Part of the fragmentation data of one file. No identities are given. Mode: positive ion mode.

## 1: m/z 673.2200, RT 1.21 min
347.195:26 451.203:11 509.225:27 510.244:83 511.183:25 525.331:21 526.359:12 538.276:17 540.261:13 541.284:10 552.278:11 553.333:13 557.458:24 562.224:12 582.282:13 591.449:11 600.082:11 612.173:18 613.266:19 626.145:10 627.406:18 628.413:27 630.207:11 636.147:16 654.313:100 655.285:71 656.320:30 663.155:40

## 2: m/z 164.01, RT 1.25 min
84.070:8 85.051:12 127.117:7 128.172:5 144.024:4 145.078:100 146.060:13 149.012:4

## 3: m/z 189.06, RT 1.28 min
100.046:5 112.126:8 126.085:100 129.129:27 130.104:7 146.057:7 153.029:4 170.081:5 171.124:49 172.193:15

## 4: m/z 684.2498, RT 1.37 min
343.283:19 344.248:14 353.363:19 429.271:26 434.366:63 456.323:15 505.404:13 506.168:16 515.169:100 516.964:19 524.309:20 527.484:24 554.422:17 563.978:36 565.177:13 566.318:16 596.184:17 605.494:20 625.243:12 631.578:12 641.415:20 642.456:18 656.269:15 667.277:95 668.401:79 669.487:24 676.580:26 677.720:13

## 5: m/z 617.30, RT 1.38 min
543.192:7 544.270:3 557.216:100 558.242:36 559.345:4 572.271:4 598.272:23 599.253:12 600.252:3 608.276:6

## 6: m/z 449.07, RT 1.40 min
223.018:69 269.215:5 270.249:4 283.301:4 302.348:4 318.193:6 329.293:5 333.266:4 358.393:5 359.377:5 365.250:11 367.961:4 381.194:38 387.434:4 401.753:4 402.992:100 404.298:7 405.326:4 412.225:8 413.268:5 414.299:4 430.303:41 431.275:28 432.271:13 436.902:4 439.029:13 440.059:13 440.844:5

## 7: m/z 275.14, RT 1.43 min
84.069:6 118.159:7 146.158:5 147.161:9 156.142:25 157.184:30 158.195:12 184.056:10 185.134:7 186.140:16 193.159:10 194.222:6 203.148:6 204.104:6 211.201:6 212.097:9 214.226:9 215.152:10 228.256:11 229.260:9 230.212:6 238.150:17 239.167:14 244.207:11 256.148:100 257.104:48 258.237:17 259.291:14

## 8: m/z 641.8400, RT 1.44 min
284.189:13 365.327:17 394.243:11 467.174:62 468.328:14 478.447:12 479.386:16 491.045:27 510.340:12 521.185:19 525.362:26 526.323:21 527.370:21 578.462:16 579.529:13 595.254:16 596.346:38 597.412:18 604.349:13 605.220:13 610.474:12 618.812:13 622.367:83 623.338:100 624.316:38 625.481:11 631.648:32 632.416:12

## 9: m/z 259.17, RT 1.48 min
140.154:18 141.082:15 169.070:5 185.087:4 197.126:7 198.127:6 199.220:13 201.154:8 203.242:4 211.113:7 213.221:54 214.201:26 215.181:10 216.173:4 222.169:21 223.171:27 228.190:5 230.081:4 231.199:12 240.116:52 241.156:100 242.107:22 250.249:5

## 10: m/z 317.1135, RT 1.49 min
129.086:5 147.170:5 158.188:6 180.027:14 184.184:5 185.235:5 196.220:6 199.230:5 202.162:6 203.130:6 226.152:9 227.216:10 228.150:4 245.259:5 254.148:4 256.217:5 257.124:6 264.328:5 270.237:7 272.094:100 272.822:42 280.033:9 280.990:11 282.194:9 298.141:42 299.161:47 300.169:23 306.865:5

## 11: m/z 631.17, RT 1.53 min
288.124:10 468.206:13 469.258:12 483.320:13 484.441:9 494.552:8 498.196:8 501.482:9 510.219:14 513.435:10 515.443:9 517.377:9 540.382:11 541.321:8 556.386:8 569.632:8 570.265:13 586.242:20 587.309:8 594.247:17 600.260:10 603.449:8 605.871:8 612.301:100 613.282:65 614.315:16 621.223:23 622.157:14

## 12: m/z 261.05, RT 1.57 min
129.104:35 130.052:11 148.112:55 171.212:4 172.217:31 173.117:78 190.211:3 190.959:3 193.166:3 197.146:7 198.001:7 199.192:6 201.194:7 214.155:16 215.129:33 216.248:10 217.237:12 218.269:5 224.080:8 225.060:7 226.132:6 227.247:5 233.132:4 242.261:65 243.157:86 244.165:100

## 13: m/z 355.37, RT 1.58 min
192.167:15 193.171:9 211.135:15 227.197:9 264.130:33 265.226:20 267.167:14 280.154:8 283.130:17 290.187:11 292.313:10 295.203:20 296.201:9 307.097:10 308.202:21 309.235:28 310.098:15 311.210:13 318.208:12 319.249:16 325.341:13 336.219:63 337.179:100 338.258:35 345.139:27 345.998:32 347.151:10 352.312:9

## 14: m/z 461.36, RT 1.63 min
298.237:34 299.245:16 313.323:17 314.259:13 330.398:23 340.256:19 341.216:16 343.420:17 345.351:14 347.184:19 370.229:16 371.208:12 372.167:13 379.408:19 400.316:17 401.442:17 415.354:18 416.420:10 417.314:11 418.466:12 424.248:24 425.297:29 432.321:11 442.332:100 443.196:94 444.218:25 448.752:11 451.505:50

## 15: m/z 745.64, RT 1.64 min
403.127:16 496.329:11 527.357:22 545.853:14 554.831:92 555.491:34 580.930:20 581.598:35 582.446:14 583.283:17 584.313:14 598.528:11 614.473:12 625.124:24 631.390:18 659.613:11 684.404:11 685.385:12 686.388:11 700.328:13 701.248:20 709.408:12 726.401:28 727.366:66 728.339:100 731.533:11 735.699:15 736.556:11

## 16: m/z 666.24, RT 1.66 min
311.373:10 324.230:9 341.281:9 479.412:9 487.405:10 503.154:16 504.296:9 527.226:20 534.353:11 543.246:12 545.405:9 546.235:12 550.299:11 552.576:9 560.445:25 575.262:12 580.536:9 591.142:11 621.301:20 622.336:10 630.409:11 634.273:9 638.266:13 647.323:100 648.360:42 649.214:17 656.365:28 657.312:9

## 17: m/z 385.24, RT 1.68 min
129.105:57 167.215:9 171.219:100 180.142:12 215.140:9 236.226:49 237.222:8 253.190:6 254.253:51 255.192:13 269.241:6 271.117:6 272.174:10 287.320:12 311.173:11 322.169:8 323.242:6 324.216:14 325.398:8 339.256:6 340.256:12 341.156:8 354.299:6 366.237:52 367.268:69 368.259:20 375.071:16 375.855:21

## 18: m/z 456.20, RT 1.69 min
180.152:9 276.232:11 277.270:6 294.315:3 325.257:7 347.180:15 365.295:3 398.423:7 410.309:4 411.238:4 420.322:4 437.201:21 438.167:100 439.225:8 446.216:6 447.099:8

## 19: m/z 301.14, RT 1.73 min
166.216:5 171.128:13 182.120:4 185.156:12 186.227:13 188.132:6 205.164:23 210.199:5 211.163:9 227.229:5 228.212:5 238.236:7 239.206:8 240.254:8 241.192:6 245.139:15 254.227:5 255.133:11 256.279:15 265.061:8 266.220:5 272.043:11 273.219:8 279.249:5 283.188:100 284.161:32 291.319:14 293.248:6

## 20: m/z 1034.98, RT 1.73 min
469.242:18 567.198:21 573.430:19 591.345:26 607.534:21 710.410:40 789.564:70 831.289:20 869.366:26 872.320:22 878.315:20 900.310:23 913.683:24 914.987:28 919.786:18 921.607:32 960.279:20 962.957:18 974.381:19 975.543:25 981.651:24 983.746:29 990.697:31 1003.872:41 1005.459:25 1015.669:100 1016.573:53 1017.554:38

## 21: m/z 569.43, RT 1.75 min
226.234:33 347.249:14 403.176:12 406.179:11 407.154:48 437.181:23 443.231:12 453.419:12 454.457:16 455.362:12 479.277:20 483.762:12 508.229:13 509.224:64 510.294:14 511.258:19 518.829:12 523.167:12 524.244:16 525.439:12 532.440:21 540.279:15 546.367:12 550.339:100 551.267:66 552.263:37 559.426:72 560.691:12

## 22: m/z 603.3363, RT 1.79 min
260.077:9 330.155:27 378.324:23 380.258:100 381.263:23 394.356:10 422.307:86 423.277:17 434.456:8 439.296:14 440.239:11 456.291:11 487.187:7 488.373:12 511.330:95 512.458:17 523.398:10 527.135:16 528.223:9 537.386:7 542.511:6 559.359:14 567.360:15 584.274:42 585.359:90 586.406:23 593.436:14 594.207:20

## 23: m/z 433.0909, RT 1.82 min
147.071:5 207.044:51 263.253:5 267.065:8 271.200:5 272.123:8 300.288:6 301.276:8 313.288:7 326.919:11 343.272:6 344.160:9 345.158:4 353.201:16 365.210:100 386.420:9 387.205:73 388.208:7 389.122:5 396.286:10 397.282:9 407.114:4 414.249:38 415.225:43 416.246:11 423.098:14 424.097:14 425.023:6

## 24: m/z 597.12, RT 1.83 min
197.159:15 272.201:14 287.297:13 310.138:52 344.293:32 353.360:30 365.271:14 367.249:15 425.222:24 426.193:16 434.297:87 435.297:14 477.370:13 483.355:15 506.383:31 507.318:18 515.295:73 516.086:40 528.225:16 550.142:12 552.237:18 560.386:18 566.342:16 578.314:100 579.318:48 580.382:15 587.110:32 588.023:16

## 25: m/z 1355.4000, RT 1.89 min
689.286:16 851.304:11 867.347:20 868.331:9 971.414:10 1012.532:10 1013.510:13 1029.344:43 1030.336:24 1031.360:12 1089.011:10 1173.369:17 1174.276:12 1175.234:11 1191.368:71 1192.518:36 1193.438:17 1194.349:9 1233.584:16 1273.765:11 1293.371:100 1294.443:82 1295.503:38 1296.394:13 1327.739:9 1329.114:14 1335.412:28 1336.429:12

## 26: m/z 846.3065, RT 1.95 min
434.292:29 506.563:28 515.444:47 527.429:13 572.129:16 584.060:14 596.448:35 643.013:19 676.310:15 677.325:24 678.419:13 685.348:15 686.307:18 687.065:23 727.249:29 747.407:24 759.057:23 774.101:18 787.150:15 789.490:30 803.078:68 804.490:22 811.312:17 829.306:100 830.402:70 831.570:50 835.577:34 837.921:17

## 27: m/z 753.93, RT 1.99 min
398.262:8 411.242:5 429.260:14 537.674:5 546.558:6 555.077:100 556.022:8 588.876:18 589.631:15 591.453:7 593.255:10 633.176:6 639.520:6 675.602:9 693.240:6 694.115:6 709.559:5 710.494:6 730.760:7 731.710:7 734.425:10 735.460:31 736.283:31 737.356:7 740.052:7 743.685:6 744.664:12 745.588:5

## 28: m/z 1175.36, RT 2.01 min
509.225:13 527.248:7 629.421:4 671.296:26 689.309:28 690.390:4 791.398:7 833.351:31 834.383:5 851.344:51 852.352:9 953.373:11 995.319:36 996.409:8 1013.396:82 1014.343:19 1055.379:11 1056.474:3 1115.354:100 1116.414:20 1157.378:9 1158.574:4

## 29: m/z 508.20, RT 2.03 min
255.299:6 303.136:6 310.242:11 311.347:11 328.312:15 336.338:12 345.264:27 346.225:6 347.204:100 365.201:6 387.244:7 407.072:10 408.331:6 417.260:13 418.328:8 426.090:18 426.842:24 448.187:6 463.196:5 464.242:6 471.314:9 472.224:5 477.147:5 489.280:37 490.167:24 491.297:12 498.230:15 499.189:20

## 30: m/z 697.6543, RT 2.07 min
527.129:13 528.200:13 536.350:12 570.406:10 578.124:13 608.188:11 638.924:15 639.648:13 640.342:11 644.719:21 646.544:10 648.159:37 649.015:11 653.365:9 654.263:48 655.263:18 661.779:12 662.513:19 671.691:17 677.545:82 680.313:63 681.288:61 682.319:21 683.237:64 686.677:100 687.379:26 688.099:9 689.461:13

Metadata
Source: Bacillus
MS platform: LTQ FT
Preparation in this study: Bacterial colonies on agar sampled directly by nanospray desorption electrospray ionisation (nanoDESI) MS/MS on an LTQ FT instrument.
Material: bacterial colony
Method: nanoDESI LTQ FT
Dataset: MS/MS networking guided analysis of molecule and gene cluster families - Figure 1
Accession: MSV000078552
